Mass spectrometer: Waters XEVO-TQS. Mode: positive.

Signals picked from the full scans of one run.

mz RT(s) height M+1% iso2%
166.681 1162 3.5e6 - -
157.913 1166 5.6e6 - -
206.621 1166 4.0e6 - -
98.132 1166 3.9e6 - -
178.714 1166 3.1e6 - -
164.953 1169 4.7e6 - -
226.846 1169 4.6e6 - -
139.799 1169 4.3e6 - -
256.096 1169 4.2e6 - -
179.226 1169 4.2e6 - -
192.795 1169 4.2e6 - -
150.936 1169 4.0e6 - -
338.023 1169 3.9e6 - -
360.809 1169 3.7e6 - -
256.161 1169 3.5e6 - -
189.915 1169 3.1e6 - -
200.028 1172 4.7e6 - -
399.020 1172 3.7e6 - -
209.117 1172 3.5e6 - -
226.718 1172 3.3e6 - -
361.385 1175 3.9e6 - -
198.812 1178 6.2e6 - -
280.098 1178 6.0e6 - -
139.991 1178 5.4e6 - -
199.900 1178 4.6e6 - -
209.053 1178 4.4e6 - -
165.529 1178 4.4e6 - -
179.994 1178 4.0e6 - -
334.247 1178 3.8e6 - -
207.005 1181 5.5e6 - -
171.738 1181 5.3e6 - -
192.923 1181 4.5e6 - -
327.014 1181 4.4e6 - -
194.780 1181 4.4e6 - -
208.925 1181 4.3e6 - -
280.930 1181 4.2e6 - -
151.768 1181 4.1e6 - -
327.078 1181 4.0e6 - -
195.228 1181 3.9e6 - -
200.156 1181 3.7e6 - -
225.054 1181 3.4e6 - -
170.586 1181 3.2e6 - -
208.093 1185 4.6e6 - -
193.051 1185 4.4e6 - -
124.566 1185 4.2e6 - -
154.584 1185 3.8e6 - -
399.084 1185 3.5e6 - -
241.055 1185 3.5e6 - -
243.359 1188 5.7e6 - -
207.069 1188 5.5e6 - -
194.908 1188 5.3e6 - -
171.930 1188 4.6e6 - -
165.145 1188 4.2e6 - -
191.963 1188 3.7e6 - -
167.705 1188 3.6e6 - -
207.133 1191 5.8e6 - -
179.162 1191 5.6e6 - -
193.115 1191 5.0e6 - -
353.640 1191 4.8e6 - -
226.910 1191 4.7e6 - -
179.098 1191 4.5e6 - -
208.029 1191 4.1e6 - -
283.107 1191 4.0e6 - -
97.940 1191 3.9e6 - -
109.973 1191 3.5e6 - -
163.161 1194 5.7e6 - -
227.038 1194 4.1e6 - -
155.288 1194 4.0e6 - -
158.233 1197 6.1e6 - -
167.065 1197 4.7e6 - -
305.380 1197 4.3e6 - -
400.044 1197 4.2e6 - -
167.193 1197 3.9e6 - -
157.657 1200 4.9e6 - -
192.987 1200 4.1e6 - -
110.165 1200 4.0e6 - -
208.989 1200 3.9e6 - -
122.966 1204 5.4e6 - -
166.297 1204 4.8e6 - -
165.209 1204 4.4e6 - -
194.716 1204 4.4e6 - -
165.593 1207 5.7e6 - -
354.408 1207 5.2e6 - -
109.077 1207 4.9e6 - -
239.071 1207 4.9e6 - -
108.949 1207 4.8e6 - -
122.902 1210 5.0e6 - -
190.043 1210 4.5e6 - -
150.808 1210 3.8e6 - -
354.280 1213 6.8e6 - -
353.768 1213 6.1e6 - -
279.458 1213 5.8e6 - -
336.999 1213 5.1e6 - -
98.196 1213 4.6e6 - -
150.936 1213 4.5e6 - -
182.043 1213 4.5e6 - -
162.649 1213 4.3e6 - -
109.845 1213 4.1e6 - -
139.159 1213 4.1e6 - -
182.107 1213 4.0e6 - -
109.781 1213 3.6e6 - -
399.852 1213 3.4e6 - -
194.844 1216 6.0e6 - -
195.100 1216 5.5e6 - -
109.013 1216 5.2e6 - -
181.787 1216 3.5e6 - -
139.927 1216 3.4e6 - -
313.189 1219 4.6e6 - -
164.889 1219 4.4e6 - -
238.687 1219 4.3e6 - -
333.927 1219 4.2e6 - -
239.135 1219 4.2e6 - -
227.934 1219 4.0e6 - -
354.472 1219 3.8e6 - -
139.095 1219 3.6e6 - -
167.065 1223 4.9e6 - -
173.850 1223 4.7e6 - -
137.751 1223 4.6e6 - -
162.777 1223 4.6e6 - -
167.193 1223 3.7e6 - -
152.216 1223 3.7e6 - -
147.032 1226 5.9e6 - -
163.033 1226 5.5e6 - -
178.138 1226 4.9e6 - -
198.684 1226 4.5e6 - -
125.782 1226 4.1e6 - -
164.761 1226 3.9e6 - -
125.974 1226 3.1e6 - -
146.712 1229 5.3e6 - -
165.145 1229 4.4e6 - -
179.866 1229 4.1e6 - -
337.063 1229 3.9e6 - -
179.994 1229 3.7e6 - -
170.586 1229 3.5e6 - -
193.051 1232 5.0e6 - -
333.799 1232 4.4e6 - -
167.129 1235 4.8e6 - -
333.735 1235 4.7e6 - -
305.380 1235 4.5e6 - -
274.786 1235 3.9e6 - -
137.111 1235 3.9e6 - -
98.004 1235 3.7e6 - -
305.316 1238 4.4e6 - -
145.240 1238 4.1e6 - -
125.910 1238 3.9e6 - -
177.882 1242 5.8e6 - -
281.058 1242 5.4e6 - -
333.991 1242 4.9e6 - -
181.851 1242 4.8e6 - -
207.197 1242 4.3e6 - -
177.818 1242 3.9e6 - -
151.128 1245 6.0e6 - -
146.648 1245 4.9e6 - -
171.674 1245 4.5e6 - -
334.375 1245 4.4e6 - -
139.031 1245 4.1e6 - -
189.339 1245 3.9e6 - -
264.673 1245 3.9e6 - -
138.263 1245 3.5e6 - -
146.840 1248 6.0e6 - -
123.030 1248 5.9e6 - -
109.909 1248 4.9e6 - -
280.290 1248 4.7e6 - -
110.229 1248 4.7e6 - -
179.226 1248 4.5e6 - -
304.612 1248 4.4e6 - -
325.286 1248 4.4e6 - -
400.044 1248 4.3e6 - -
144.472 1248 4.3e6 - -
140.119 1248 3.9e6 - -
109.205 1248 3.9e6 - -
192.027 1251 5.3e6 - -
122.326 1251 4.1e6 - -
361.257 1254 4.9e6 - -
162.905 1254 4.9e6 - -
242.591 1254 4.7e6 - -
173.914 1254 4.7e6 - -
123.222 1254 3.9e6 - -
139.863 1257 5.8e6 - -
167.001 1257 5.1e6 - -
109.141 1257 4.7e6 - -
171.994 1261 6.2e6 - -
151.960 1261 5.8e6 - -
122.966 1261 5.4e6 - -
178.778 1261 4.9e6 - -
207.005 1261 4.4e6 - -
227.038 1261 4.4e6 - -
108.757 1261 3.8e6 - -
151.896 1264 5.9e6 - -
283.043 1264 5.2e6 - -
239.007 1264 5.0e6 - -
336.679 1264 4.7e6 - -
162.777 1264 4.7e6 - -
304.676 1264 4.6e6 - -
165.209 1264 4.2e6 - -
189.723 1264 4.1e6 - -
150.808 1264 4.1e6 - -
150.936 1267 5.5e6 - -
163.097 1267 5.3e6 - -
304.804 1267 5.2e6 - -
172.122 1267 5.0e6 - -
166.937 1267 4.6e6 - -
138.903 1267 4.6e6 - -
173.978 1267 4.5e6 - -
178.074 1267 4.4e6 - -
171.418 1267 4.2e6 - -
227.870 1267 4.1e6 - -
399.788 1270 5.1e6 - -
167.129 1270 4.4e6 - -
238.879 1273 5.4e6 - -
172.058 1273 5.2e6 - -
336.935 1273 4.9e6 - -
280.930 1273 4.8e6 - -
139.927 1273 4.8e6 - -
177.690 1273 4.6e6 - -
178.842 1276 6.1e6 - -
264.929 1276 5.3e6 - -
108.885 1276 4.8e6 - -
178.138 1276 4.5e6 - -
399.340 1276 4.3e6 - -
192.155 1276 4.1e6 - -
333.991 1280 5.1e6 - -
151.128 1280 4.6e6 - -
145.240 1280 4.2e6 - -
191.899 1280 4.1e6 - -
157.913 1283 6.3e6 - -
177.946 1283 5.2e6 - -
178.906 1283 5.1e6 - -
399.916 1283 4.8e6 - -
150.296 1283 4.6e6 - -
264.801 1283 4.1e6 - -
146.648 1283 3.8e6 - -
150.872 1286 5.1e6 - -
239.071 1286 5.0e6 - -
238.815 1286 5.0e6 - -
151.064 1286 4.8e6 - -
154.712 1286 4.8e6 - -
150.680 1286 4.4e6 - -
333.799 1286 4.0e6 - -
109.717 1286 4.0e6 - -
283.107 1289 6.8e6 - -
122.326 1289 4.9e6 - -
284.963 1289 4.9e6 - -
109.269 1289 4.4e6 - -
190.107 1289 4.3e6 - -
139.991 1289 4.2e6 - -
337.127 1289 3.8e6 - -
123.094 1292 5.6e6 - -
284.323 1292 5.1e6 - -
458.225 1292 4.9e6 - -
122.838 1292 4.6e6 - -
177.818 1292 4.3e6 - -
264.673 1292 4.2e6 - -
139.799 1292 4.1e6 - -
137.623 1292 3.8e6 - -
148.632 1295 6.9e6 - -
158.105 1295 5.9e6 - -
178.778 1295 5.8e6 - -
191.963 1295 5.2e6 - -
284.835 1295 4.9e6 - -
163.161 1295 4.7e6 - -
140.119 1295 4.4e6 - -
238.687 1295 4.2e6 - -
195.164 1299 5.4e6 - -
164.761 1302 6.1e6 - -
334.183 1302 5.5e6 - -
164.697 1302 5.0e6 - -
150.744 1302 4.9e6 - -
147.160 1302 4.8e6 - -
354.408 1302 4.1e6 - -
165.145 1305 5.3e6 - -
173.850 1305 5.3e6 - -
149.272 1305 5.2e6 - -
324.198 1305 4.9e6 - -
239.135 1305 4.9e6 - -
108.821 1305 4.6e6 - -
456.177 1308 6.9e6 - -
166.297 1308 6.3e6 - -
281.058 1308 5.1e6 - -
239.007 1308 5.0e6 - -
162.841 1308 4.7e6 - -
284.899 1308 4.5e6 - -
312.357 1308 4.4e6 - -
171.674 1308 3.9e6 - -
172.122 1311 6.2e6 - -
334.247 1311 5.6e6 - -
333.735 1311 5.4e6 - -
164.889 1311 5.2e6 - -
192.091 1311 4.7e6 - -
280.290 1314 5.5e6 - -
191.771 1314 5.0e6 - -
110.229 1314 4.8e6 - -
88.147 1314 4.4e6 - -
265.185 1314 4.2e6 - -
108.757 1314 4.1e6 - -
145.176 1318 6.1e6 - -
251.232 1318 5.2e6 - -
178.138 1318 5.1e6 - -
206.941 1318 4.3e6 - -
179.034 1321 6.1e6 - -
157.977 1321 6.0e6 - -
228.062 1321 5.1e6 - -
151.192 1321 4.9e6 - -
162.713 1321 4.7e6 - -
148.568 1321 4.6e6 - -
97.876 1321 4.5e6 - -
146.648 1321 4.5e6 - -
166.873 1324 5.3e6 - -
338.087 1324 4.8e6 - -
173.786 1324 4.6e6 - -
151.832 1324 4.4e6 - -
137.047 1324 4.0e6 - -
280.226 1327 6.1e6 - -
138.903 1327 6.1e6 - -
191.835 1327 5.7e6 - -
137.687 1327 5.7e6 - -
279.586 1327 5.7e6 - -
178.202 1327 5.2e6 - -
108.949 1327 5.0e6 - -
264.993 1327 4.3e6 - -
139.095 1327 4.2e6 - -
125.910 1330 5.2e6 - -
265.057 1330 4.7e6 - -
189.659 1330 4.0e6 - -
167.001 1333 6.0e6 - -
109.141 1333 5.6e6 - -
458.161 1333 5.2e6 - -
151.064 1333 5.1e6 - -
238.943 1333 5.1e6 - -
174.106 1333 5.0e6 - -
323.174 1333 4.9e6 - -
322.086 1333 4.9e6 - -
181.979 1333 4.2e6 - -
135.639 1336 5.9e6 - -
146.968 1336 5.7e6 - -
158.169 1336 5.7e6 - -
152.024 1336 5.6e6 - -
178.842 1336 4.6e6 - -
264.865 1340 5.6e6 - -
333.799 1340 5.5e6 - -
171.802 1340 5.2e6 - -
172.186 1340 5.1e6 - -
207.005 1340 5.1e6 - -
283.171 1340 5.1e6 - -
126.102 1340 5.1e6 - -
152.920 1340 4.9e6 - -
242.655 1340 4.6e6 - -
152.152 1340 4.3e6 - -
154.712 1340 4.2e6 - -
109.205 1343 5.4e6 - -
163.033 1343 5.3e6 - -
125.974 1343 5.1e6 - -
125.846 1343 5.0e6 - -
88.019 1343 4.9e6 - -
126.166 1343 4.8e6 - -
130.134 1343 4.5e6 - -
207.965 1346 5.0e6 - -
338.023 1346 5.0e6 - -
284.771 1346 4.9e6 - -
165.145 1349 6.6e6 - -
173.978 1349 5.8e6 - -
456.881 1349 5.4e6 - -
178.778 1349 4.9e6 - -
178.074 1349 4.7e6 - -
147.096 1349 4.4e6 - -
177.882 1352 5.3e6 - -
98.196 1352 5.3e6 - -
152.216 1352 5.2e6 - -
207.901 1352 5.0e6 - -
166.745 1352 4.9e6 - -
178.138 1352 4.2e6 - -
251.232 1355 5.1e6 - -
305.444 1355 5.0e6 - -
140.055 1355 5.0e6 - -
122.774 1355 4.6e6 - -
157.913 1355 4.6e6 - -
174.042 1359 6.1e6 - -
360.745 1359 5.5e6 - -
97.940 1359 5.2e6 - -
174.170 1359 4.8e6 - -
399.916 1359 4.8e6 - -
284.451 1359 4.0e6 - -
178.906 1362 5.2e6 - -
177.946 1362 4.8e6 - -
146.584 1362 4.6e6 - -
228.126 1362 4.4e6 - -
243.295 1365 5.4e6 - -
179.034 1365 5.3e6 - -
158.041 1365 5.1e6 - -
280.162 1368 6.1e6 - -
179.098 1368 5.8e6 - -
194.844 1368 5.5e6 - -
458.225 1368 5.4e6 - -
150.744 1368 4.4e6 - -
456.625 1371 6.9e6 - -
354.408 1371 5.1e6 - -
456.112 1371 5.1e6 - -
98.068 1371 4.9e6 - -
157.977 1371 4.9e6 - -
280.482 1371 4.7e6 - -
